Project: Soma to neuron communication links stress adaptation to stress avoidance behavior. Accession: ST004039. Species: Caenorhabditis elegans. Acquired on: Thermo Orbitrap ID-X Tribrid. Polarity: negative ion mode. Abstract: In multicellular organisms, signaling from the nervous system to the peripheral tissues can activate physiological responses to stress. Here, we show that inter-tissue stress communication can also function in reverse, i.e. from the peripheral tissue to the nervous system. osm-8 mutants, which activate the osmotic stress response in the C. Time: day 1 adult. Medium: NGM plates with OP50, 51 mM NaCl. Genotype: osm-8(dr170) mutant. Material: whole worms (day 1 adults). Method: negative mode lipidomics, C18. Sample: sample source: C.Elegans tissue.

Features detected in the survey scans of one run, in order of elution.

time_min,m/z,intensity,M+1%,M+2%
16.96,685.5730,1.8e5,-,-
16.96,436.1821,4.8e4,-,-
16.96,510.2187,3.7e4,-,-
16.99,683.6020,2.3e5,-,-
16.99,822.6009,1.5e5,44,-
16.99,798.5622,7.7e4,-,-
16.99,920.5965,4.6e4,-,-
17.01,838.5931,2.3e5,55,-
17.01,337.2358,7.9e4,-,-
17.01,655.5071,5.2e4,-,-
17.04,995.7266,9.7e4,70,-
17.04,682.5263,5.9e4,-,-
17.07,640.5883,9.1e4,-,-
17.09,860.6933,1.7e5,-,-
17.09,714.6247,1.1e5,57,-
17.09,305.0230,9.7e4,-,-
17.12,653.5360,2.2e5,44,-
17.12,708.6144,1.1e5,-,-
17.12,681.5582,8.8e4,-,-
17.12,670.5988,6.1e4,-,-
17.14,866.3375,2.6e5,56,-
17.14,746.5703,1.1e5,-,-
17.14,628.5434,7.1e4,-,-
17.17,592.5662,9.3e4,-,-
17.17,847.6892,9.1e4,-,-
17.17,360.1742,5.9e4,-,-
17.19,782.6501,2.4e5,60,-
17.19,796.6301,2.2e5,80,-
17.19,810.6006,2.0e5,43,-
17.19,712.6090,1.1e5,-,-
17.19,750.6245,8.9e4,-,-
17.19,332.1431,8.9e4,-,-
17.19,906.5815,7.0e4,-,-
17.19,447.1869,6.9e4,-,-
17.19,288.1169,6.1e4,-,-
17.19,321.1918,6.0e4,-,-
17.19,299.2013,5.6e4,-,-
17.19,397.2955,5.5e4,-,-
17.19,561.2548,4.8e4,-,-
17.19,302.1690,4.7e4,-,-
17.22,443.2472,2.5e5,-,-
17.22,1246.1613,2.5e5,61,-
17.22,772.5373,2.2e5,-,-
17.22,706.6097,2.1e5,-,-
17.22,698.5932,2.0e5,63,-
17.22,714.5879,1.9e5,52,-
17.22,906.8479,1.9e5,-,-
17.22,907.8513,1.8e5,-,-
17.22,878.8164,1.7e5,53,-
17.22,711.5891,1.6e5,-,-
17.22,780.6347,1.5e5,-,-
17.22,710.5928,1.5e5,-,-
17.22,900.6681,1.3e5,53,-
17.22,665.5834,1.3e5,-,-
17.22,742.6192,1.1e5,-,-
17.22,752.6399,1.1e5,-,-
17.22,846.6038,1.0e5,67,-
17.22,740.6040,8.3e4,-,-
17.22,810.6457,7.0e4,-,-
17.22,752.6032,6.7e4,-,-
17.22,393.1761,6.6e4,-,-
17.22,589.2863,5.9e4,-,-
17.22,376.1691,5.6e4,-,-
17.22,752.5483,5.4e4,-,-
17.22,280.2362,5.3e4,-,-
17.22,436.2267,4.2e4,-,-
17.24,786.6088,1.7e5,-,-
17.24,717.5673,1.6e5,-,-
17.24,297.0470,1.5e5,-,-
17.24,780.5654,1.1e5,-,-
17.24,827.5333,1.0e5,-,-
17.24,789.5878,6.9e4,-,-
17.24,455.2648,4.9e4,-,-
17.24,369.9970,3.9e4,-,-
17.27,730.5471,2.6e5,40,-
17.27,367.2487,4.1e4,-,-
17.29,904.7082,1.6e5,-,-
17.29,941.6924,8.8e4,-,-
17.32,814.5861,1.9e5,58,-
17.32,741.6612,1.3e5,-,-
17.32,708.6142,6.8e4,-,-
17.32,441.2492,5.1e4,-,-
17.32,705.5672,5.0e4,-,-
17.34,768.5909,1.9e5,54,-
17.34,731.5963,8.3e4,-,-
17.34,429.2491,7.8e4,-,-
17.34,453.2338,6.2e4,-,-
17.34,817.6555,6.1e4,-,-
17.34,419.2646,5.9e4,-,-
17.34,425.2905,4.7e4,-,-
17.34,531.2443,4.5e4,-,-
17.34,411.3113,3.9e4,-,-
17.34,559.2757,3.9e4,-,-
17.34,432.9532,3.8e4,-,-
17.37,680.5827,1.8e5,47,-
17.37,934.6976,1.2e5,74,-
17.37,683.5580,6.9e4,-,-
17.37,390.1847,6.0e4,-,-
17.37,515.2496,5.0e4,-,-
17.37,501.2337,5.0e4,-,-
